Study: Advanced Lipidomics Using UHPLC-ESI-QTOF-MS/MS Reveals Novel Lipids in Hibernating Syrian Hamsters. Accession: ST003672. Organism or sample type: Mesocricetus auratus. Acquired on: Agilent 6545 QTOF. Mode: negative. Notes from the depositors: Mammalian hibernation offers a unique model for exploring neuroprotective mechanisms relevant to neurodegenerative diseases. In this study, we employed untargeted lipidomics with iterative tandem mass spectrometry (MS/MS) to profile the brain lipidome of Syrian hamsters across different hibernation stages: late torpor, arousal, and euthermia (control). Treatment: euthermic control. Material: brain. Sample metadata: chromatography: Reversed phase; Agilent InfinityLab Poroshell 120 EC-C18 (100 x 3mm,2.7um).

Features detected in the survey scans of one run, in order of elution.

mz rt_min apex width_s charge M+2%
840.710 9.32 8.7e2 10 - -
647.539 9.34 2.4e3 12 - -
609.527 9.34 1.3e3 8 1 -
798.580 9.34 1.1e3 15 1 -
628.528 9.34 9.4e2 9 1 -
854.726 9.34 9.0e2 13 - -
846.791 9.35 1.1e3 8 1 -
646.551 9.36 9.4e2 9 - -
859.550 9.36 8.6e2 20 - -
221.153 9.36 8.6e2 28 - -
608.524 9.36 2.6e3 8 - -
822.599 9.36 2.1e3 14 1 -
740.522 9.36 9.6e2 11 1 -
1661.173 9.37 3.5e3 11 1 26
744.553 9.37 2.1e3 14 1 22
673.484 9.37 7.6e2 12 - -
621.473 9.39 5.3e3 22 - -
843.588 9.40 1.8e3 17 - -
796.546 9.40 1.1e3 19 - -
872.562 9.40 7.6e2 12 1 -
774.543 9.41 6.2e3 11 1 19
1660.169 9.41 3.3e3 11 - -
794.547 9.41 3.1e3 19 - -
581.393 9.41 1.5e3 38 - -
858.547 9.41 1.5e3 21 - -
822.570 9.41 1.7e3 18 - -
690.507 9.41 1.4e3 9 - -
924.589 9.41 7.5e2 20 - -
154.946 9.42 1.2e3 13 - -
876.548 9.43 1.6e3 21 - -
918.620 9.44 1.0e3 11 - -
882.546 9.44 8.6e2 20 - -
530.465 9.45 7.4e2 58 - -
815.562 9.46 2.3e3 36 - -
916.569 9.46 1.3e3 16 - -
755.483 9.46 2.9e3 19 1 13
848.541 9.46 1.2e3 12 - -
846.592 9.46 1.2e3 13 1 -
998.573 9.46 7.9e2 19 - -
726.534 9.47 1.5e3 11 - -
508.356 9.47 8.9e2 55 - -
877.552 9.47 8.5e2 25 - -
985.573 9.47 7.7e2 8 - -
1064.599 9.48 5.4e3 19 1 -
837.486 9.48 1.0e3 20 - -
1146.601 9.49 1.7e3 10 1 23
521.367 9.49 1.2e3 32 - -
1004.577 9.49 9.7e2 9 1 -
878.545 9.49 9.1e2 19 - -
849.543 9.49 7.9e2 10 1 -
922.575 9.50 1.9e3 19 1 -
859.468 9.50 1.8e3 10 1 17
723.519 9.50 1.2e3 12 - -
925.591 9.50 9.9e2 19 - -
1066.605 9.51 1.2e3 20 - -
832.545 9.51 7.5e2 7 - -
806.531 9.52 1.5e3 8 - -
941.471 9.52 9.9e2 7 - -
837.544 9.52 9.7e2 22 - -
760.527 9.53 4.4e3 10 1 16
1550.114 9.55 1.6e3 7 1 48
339.247 9.55 8.5e2 59 - -
814.559 9.56 4.6e3 39 - -
807.533 9.56 7.4e2 10 - -
912.533 9.58 1.0e3 10 - -
726.317 9.58 9.3e2 10 - -
781.497 9.58 8.6e2 9 1 -
970.532 9.59 9.1e2 11 1 -
271.227 9.60 1.0e3 50 - -
875.524 9.61 1.8e3 13 1 -
881.607 9.61 1.2e3 9 - -
894.523 9.61 9.8e2 12 - -
897.539 9.61 8.9e2 11 - -
1037.550 9.61 1.7e3 11 1 -
666.296 9.61 1.3e3 10 - -
1604.066 9.61 1.1e3 6 1 62
584.293 9.61 1.1e3 10 - -
936.498 9.61 8.0e2 7 1 -
898.536 9.62 2.9e3 10 1 -
888.520 9.62 1.3e3 13 1 -
1582.083 9.62 1.1e3 8 1 62
644.314 9.62 9.3e2 9 1 -
780.575 9.63 1.2e3 8 1 56
961.608 9.63 8.5e2 10 - -
981.540 9.63 8.3e2 6 - -
874.549 9.64 4.7e3 14 1 -
1036.546 9.64 3.3e3 10 - -
956.552 9.64 2.1e3 12 - -
1118.550 9.64 1.3e3 13 1 27
807.594 9.64 1.1e3 9 1 -
848.497 9.64 1.1e3 11 1 -
908.623 9.64 1.0e3 9 - -
744.598 9.65 2.6e3 9 1 21
847.611 9.65 1.3e3 13 - -
804.619 9.65 9.2e2 9 - -
885.484 9.65 8.1e2 15 - -
1010.618 9.66 9.3e2 15 - -
994.536 9.66 8.3e2 12 - -
1068.624 9.66 8.2e2 10 1 -
960.605 9.66 1.3e3 11 - -
